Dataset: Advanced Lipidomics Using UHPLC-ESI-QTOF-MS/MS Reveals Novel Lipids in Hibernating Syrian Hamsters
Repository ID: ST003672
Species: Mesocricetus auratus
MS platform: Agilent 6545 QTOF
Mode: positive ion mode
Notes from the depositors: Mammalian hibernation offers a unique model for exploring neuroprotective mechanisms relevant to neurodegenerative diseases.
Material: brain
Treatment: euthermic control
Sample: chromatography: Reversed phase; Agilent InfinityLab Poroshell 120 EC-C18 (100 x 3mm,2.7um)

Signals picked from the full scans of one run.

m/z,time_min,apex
1576.030,9.76,1.2e3
1554.048,9.76,1.2e3
741.600,9.76,1.1e3
921.497,9.76,1.0e3
1504.130,9.76,1.0e3
823.051,9.76,8.9e2
784.641,9.76,8.6e2
756.492,9.76,8.6e2
944.515,9.78,1.3e3
711.537,9.78,1.3e3
866.543,9.78,8.5e2
845.508,9.78,8.1e2
540.533,9.78,7.8e2
817.574,9.79,3.1e3
893.559,9.79,2.4e3
950.597,9.79,2.3e3
598.588,9.79,1.6e3
1625.123,9.79,8.6e2
754.573,9.79,7.7e2
1025.469,9.79,7.2e2
1603.146,9.81,2.0e3
1570.175,9.81,1.0e3
797.582,9.81,9.0e2
807.576,9.81,7.9e2
577.519,9.81,7.5e2
1646.111,9.81,7.3e2
762.502,9.83,6.5e3
916.581,9.83,1.9e3
844.507,9.83,1.4e3
791.641,9.83,7.8e2
1436.065,9.83,7.3e2
950.450,9.83,7.1e2
813.673,9.84,3.0e3
1596.192,9.84,2.1e3
1620.191,9.84,1.4e3
821.084,9.84,1.4e3
1528.128,9.84,1.3e3
954.537,9.84,7.2e2
876.625,9.84,6.9e2
848.557,9.86,6.7e3
917.563,9.86,2.8e3
754.618,9.86,1.6e3
839.554,9.86,1.2e3
835.052,9.86,7.7e2
804.491,9.86,7.4e2
818.571,9.88,6.1e3
914.585,9.88,4.1e3
940.580,9.88,2.4e3
920.682,9.88,8.6e2
857.509,9.88,6.9e2
1020.528,9.89,1.1e3
848.611,9.89,7.9e2
405.368,9.89,6.9e2
568.334,9.91,1.3e3
874.571,9.91,1.2e3
872.572,9.91,7.9e2
745.619,9.93,1.4e3
399.317,9.93,1.2e3
835.529,9.93,1.2e3
316.234,9.93,7.6e2
978.540,9.93,7.6e2
130.086,9.93,7.2e2
794.507,9.94,1.3e3
759.617,9.94,7.6e2
780.596,9.96,3.7e3
816.666,9.96,1.4e3
384.295,9.96,1.0e3
128.954,9.98,3.1e3
772.525,9.98,2.9e3
748.526,9.98,1.8e3
740.603,9.98,1.1e3
213.009,9.98,8.0e2
726.543,9.99,6.8e3
854.637,9.99,1.7e3
190.942,9.99,1.2e3
309.228,9.99,7.5e2
595.588,10.01,4.1e3
178.125,10.01,1.1e3
104.992,10.01,8.2e2
327.381,10.01,7.0e2
871.523,10.04,1.2e3
106.966,10.04,1.2e3
165.055,10.04,9.4e2
550.628,10.06,3.7e3
537.535,10.06,1.5e3
553.370,10.06,1.1e3
363.310,10.06,7.5e2
976.464,10.08,1.7e3
830.505,10.08,1.5e3
1488.098,10.08,1.1e3
873.494,10.08,9.3e2
870.520,10.09,2.6e3
896.521,10.09,1.1e3
856.651,10.09,9.7e2
886.511,10.09,7.3e2
698.618,10.11,1.0e3
684.202,10.11,8.6e2
421.360,10.11,7.5e2
824.615,10.11,7.0e2
838.687,10.13,1.9e3
